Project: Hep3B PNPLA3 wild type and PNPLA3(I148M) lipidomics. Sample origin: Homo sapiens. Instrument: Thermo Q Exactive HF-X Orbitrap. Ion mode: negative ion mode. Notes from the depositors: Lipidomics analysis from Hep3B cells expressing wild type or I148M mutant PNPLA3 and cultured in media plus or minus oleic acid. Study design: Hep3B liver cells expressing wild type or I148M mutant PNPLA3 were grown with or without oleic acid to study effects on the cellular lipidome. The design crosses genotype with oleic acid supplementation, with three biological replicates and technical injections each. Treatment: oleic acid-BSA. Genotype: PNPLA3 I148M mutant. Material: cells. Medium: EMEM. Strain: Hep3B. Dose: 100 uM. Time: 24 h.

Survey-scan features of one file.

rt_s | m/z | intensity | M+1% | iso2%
52 | 316.9476 | 7.1e5 | 7 | -
52 | 384.9352 | 3.6e5 | 7 | -
53 | 328.9793 | 5.4e5 | 11 | 8
53 | 369.0436 | 4.1e5 | 20 | 4
54 | 244.9078 | 4.3e5 | 11 | 97
56 | 227.0709 | 5.6e5 | 16 | -
57 | 305.1181 | 1.2e6 | 23 | 2
57 | 411.1599 | 7.7e5 | 28 | 4
57 | 517.2017 | 4.4e5 | 37 | 8
68 | 293.1758 | 3.9e5 | 20 | 2
69 | 265.1478 | 1.1e6 | 12 | 5
78 | 311.1686 | 3.9e5 | 20 | 5
79 | 265.1478 | 9.6e5 | 14 | 4
91 | 309.1740 | 4.3e5 | 16 | -
115 | 500.2783 | 4.2e5 | 27 | 5
134 | 509.2882 | 9.1e5 | 27 | 5
155 | 540.3305 | 4.8e6 | 28 | 5
155 | 480.3097 | 5.4e5 | 29 | 6
157 | 452.2780 | 1.1e6 | 22 | 4
162 | 572.3837 | 8.3e5 | - | -
163 | 573.3898 | 1.2e7 | 31 | 6
163 | 513.3686 | 1.2e6 | 29 | 5
165 | 566.3460 | 2.7e6 | 31 | 6
166 | 485.3374 | 6.5e6 | 24 | 4
166 | 248.9601 | 2.5e6 | 5 | -
166 | 226.9780 | 4.7e5 | - | -
166 | 484.3313 | 4.2e5 | - | -
168 | 478.2936 | 2.8e6 | 25 | 4
238 | 226.9780 | 5.7e5 | 5 | -
239 | 508.3404 | 7.0e5 | 30 | 5
240 | 568.3617 | 7.3e6 | 31 | 6
242 | 248.9601 | 3.8e6 | 5 | 1
243 | 232.9862 | 3.5e5 | 5 | -
244 | 480.3092 | 4.7e6 | 27 | 5
324 | 814.6008 | 2.1e6 | - | -
324 | 859.5872 | 9.1e5 | - | -
324 | 384.9351 | 6.1e5 | 10 | -
325 | 793.6287 | 9.9e5 | - | -
325 | 232.9862 | 3.5e5 | - | -
328 | 281.2484 | 3.2e6 | 18 | 2
328 | 762.6001 | 1.2e6 | 57 | 15
329 | 248.9601 | 6.6e6 | 5 | 1
329 | 813.5974 | 4.2e6 | - | -
329 | 745.6101 | 3.7e6 | 50 | 14
329 | 725.6414 | 1.2e6 | 47 | 10
329 | 226.9780 | 7.2e5 | - | -
329 | 860.5900 | 5.8e5 | 36 | -
329 | 381.1737 | 5.6e5 | 26 | -
329 | 397.1684 | 4.4e5 | 30 | -
329 | 735.5814 | 4.1e5 | 53 | 38
330 | 815.6040 | 6.3e5 | 20 | -
330 | 794.6321 | 4.8e5 | 30 | -
357 | 465.3040 | 1.9e6 | 30 | 3
372 | 762.6002 | 4.9e5 | - | -
373 | 813.5975 | 1.0e6 | 59 | 16
375 | 793.6288 | 3.6e5 | - | -
390 | 745.6103 | 1.0e6 | 55 | 16
404 | 492.3458 | 3.9e5 | 29 | -
427 | 384.9351 | 5.3e5 | 7 | -
428 | 813.5975 | 2.7e6 | 49 | 13
428 | 859.5873 | 8.2e5 | 56 | 19
428 | 793.6288 | 8.2e5 | 45 | -
428 | 762.6003 | 6.8e5 | 51 | 14
450 | 865.5026 | 5.2e6 | 56 | 17
463 | 791.4872 | 4.8e5 | 54 | 19
465 | 841.5026 | 5.3e5 | 58 | -
474 | 817.5029 | 9.5e5 | 51 | 15
498 | 867.5185 | 5.8e5 | 51 | 18
502 | 793.5033 | 4.1e5 | 51 | 16
517 | 446.3764 | 5.5e5 | 33 | 6
525 | 228.9054 | 3.7e5 | - | -
526 | 793.5028 | 1.1e6 | 53 | -
528 | 1066.6527 | 6.0e5 | 54 | 23
529 | 226.9781 | 8.9e5 | - | -
529 | 855.5029 | 4.0e5 | 53 | 16
530 | 248.9601 | 4.8e6 | 5 | 1
530 | 384.9352 | 3.5e5 | - | -
534 | 769.5713 | 1.1e6 | 56 | 16
536 | 887.5058 | 9.0e5 | 54 | 18
536 | 819.5184 | 3.3e7 | 52 | 15
536 | 813.5977 | 4.8e6 | 53 | 15
536 | 881.5186 | 2.9e6 | 56 | 20
536 | 745.6102 | 2.0e6 | 48 | 16
536 | 793.6288 | 1.7e6 | 48 | 14
536 | 725.6413 | 7.7e5 | 48 | 8
536 | 859.5873 | 5.3e5 | 61 | 25
537 | 955.4932 | 3.6e5 | 63 | 22
538 | 719.5347 | 8.5e6 | 43 | 11
538 | 659.5122 | 4.9e5 | 44 | 16
538 | 787.5221 | 3.7e5 | 39 | -
551 | 769.5713 | 7.3e5 | - | -
551 | 845.5339 | 3.6e5 | 59 | 17
552 | 722.4981 | 9.8e5 | 43 | -
553 | 745.5041 | 1.9e6 | 46 | 11
554 | 745.5505 | 1.4e7 | 47 | 12
554 | 685.5278 | 8.6e5 | 45 | 13
554 | 770.5748 | 3.7e5 | - | -
555 | 795.5186 | 2.2e6 | 45 | -
555 | 813.5380 | 5.6e5 | 44 | 16
555 | 734.4767 | 4.7e5 | 44 | 10
558 | 778.5149 | 3.8e5 | 53 | 16
560 | 1054.6531 | 3.9e5 | 59 | 22
561 | 821.5340 | 1.2e6 | - | -
565 | 881.5191 | 1.1e6 | 47 | -
565 | 804.5189 | 3.5e5 | 48 | 14
566 | 771.5185 | 3.8e6 | 51 | 14
566 | 760.4918 | 1.2e6 | 49 | 15
566 | 848.5448 | 1.2e6 | 55 | 16
568 | 797.5339 | 5.0e5 | - | -
569 | 798.5304 | 8.5e5 | 44 | -
571 | 748.5138 | 3.6e6 | 47 | 12
572 | 907.5343 | 3.2e6 | 54 | 17
576 | 806.4980 | 9.5e5 | 51 | -
583 | 832.5136 | 2.3e6 | - | -
585 | 1084.6634 | 4.6e5 | 59 | 17
586 | 857.5185 | 1.1e7 | 46 | 14
586 | 1271.7470 | 1.9e6 | 77 | 34
586 | 786.5066 | 3.5e5 | 51 | -
588 | 736.4922 | 1.7e6 | 45 | 11
588 | 759.5187 | 6.1e5 | 49 | 15
589 | 733.5503 | 8.2e6 | 45 | 11
589 | 673.5279 | 5.3e5 | 44 | 11
590 | 797.5342 | 1.1e6 | - | -
590 | 774.5292 | 7.1e6 | 49 | 13
590 | 821.5341 | 1.9e6 | 52 | 18
591 | 833.5186 | 3.7e6 | 48 | 15
593 | 883.5344 | 6.6e7 | 52 | 17
593 | 745.6102 | 2.2e6 | 49 | 13
593 | 951.5215 | 1.9e6 | 56 | 18
593 | 725.6416 | 1.0e6 | 54 | 15
593 | 1768.0758 | 6.1e5 | 113 | 69
594 | 719.4870 | 8.6e5 | 38 | -
594 | 762.6000 | 5.4e5 | - | -
594 | 1019.5086 | 4.8e5 | 54 | 20
594 | 1013.4923 | 4.2e5 | 49 | 18
594 | 859.5869 | 3.9e5 | 54 | -
598 | 732.4825 | 1.4e6 | 43 | 12
598 | 782.4979 | 1.4e6 | 51 | 17
598 | 909.5502 | 9.9e5 | 53 | 18
600 | 248.9601 | 3.5e6 | 5 | -
601 | 736.5169 | 4.7e5 | 44 | -
604 | 808.5136 | 4.4e6 | 52 | 14
604 | 859.5344 | 3.3e6 | 47 | 14
604 | 758.4979 | 2.2e6 | 41 | 12
604 | 801.5482 | 1.4e6 | 28 | 7
606 | 745.5031 | 1.4e6 | - | -
606 | 759.5643 | 4.9e5 | 44 | 11
609 | 1136.6556 | 7.1e5 | 65 | 25
609 | 834.5282 | 4.4e5 | 46 | -
610 | 1068.6686 | 9.8e6 | 61 | 21
610 | 824.5451 | 6.9e6 | 50 | -
610 | 1022.6618 | 7.7e5 | 55 | 24
613 | 762.5304 | 7.1e5 | - | -
613 | 795.5188 | 3.5e5 | - | -
614 | 746.5061 | 6.5e5 | - | -
616 | 850.5604 | 7.1e6 | 55 | 17
616 | 822.5324 | 5.4e5 | - | -
616 | 736.4923 | 6.9e6 | 44 | 11
616 | 828.5627 | 2.4e6 | 44 | 11
616 | 784.5135 | 7.2e5 | 49 | -
616 | 821.5343 | 5.5e5 | - | -
617 | 823.5497 | 6.7e5 | - | -
619 | 847.5499 | 6.8e5 | 65 | -
621 | 812.5457 | 6.9e5 | 41 | -
622 | 747.5181 | 3.6e6 | 46 | 11
622 | 859.5346 | 1.1e6 | 56 | 16
623 | 762.5069 | 2.0e7 | 48 | 13
623 | 830.4945 | 7.3e5 | 50 | -
625 | 747.6102 | 7.2e5 | - | -
625 | 1094.6841 | 6.3e5 | 69 | 26
625 | 771.5185 | 5.9e5 | 65 | -
625 | 820.5141 | 4.3e5 | 46 | -
626 | 797.6026 | 1.2e7 | 51 | 14
626 | 729.6155 | 8.9e6 | 51 | 13
626 | 883.5344 | 7.1e6 | 53 | -
626 | 622.4663 | 2.2e6 | 34 | 9
626 | 554.4787 | 1.5e6 | 37 | -
626 | 843.5925 | 9.3e5 | 64 | 28
626 | 719.5866 | 4.7e5 | - | -
627 | 906.6160 | 4.5e5 | - | -
628 | 847.5347 | 5.9e5 | - | -
629 | 885.5494 | 8.2e6 | 54 | 17
629 | 826.5600 | 1.8e6 | 47 | -
629 | 838.5606 | 5.9e5 | 55 | -
630 | 753.5417 | 1.1e6 | 40 | -
630 | 815.6035 | 6.0e5 | - | -
631 | 788.5457 | 1.8e6 | 45 | 17
631 | 909.5514 | 4.3e5 | 59 | -
633 | 773.5340 | 6.2e7 | 48 | 13
633 | 813.5973 | 4.1e6 | 47 | -
633 | 709.6466 | 2.9e6 | 54 | 11
633 | 777.6338 | 2.7e6 | 49 | 12
633 | 841.5213 | 1.3e6 | 51 | 14
633 | 725.6417 | 1.2e6 | 54 | -
633 | 293.1758 | 4.0e5 | - | -
633 | 1548.0741 | 3.5e5 | 96 | 48
633 | 746.4985 | 3.4e5 | - | -
634 | 871.5343 | 4.4e6 | 53 | 16
634 | 1476.1002 | 9.6e5 | 83 | 42
634 | 750.5078 | 9.2e5 | 42 | -
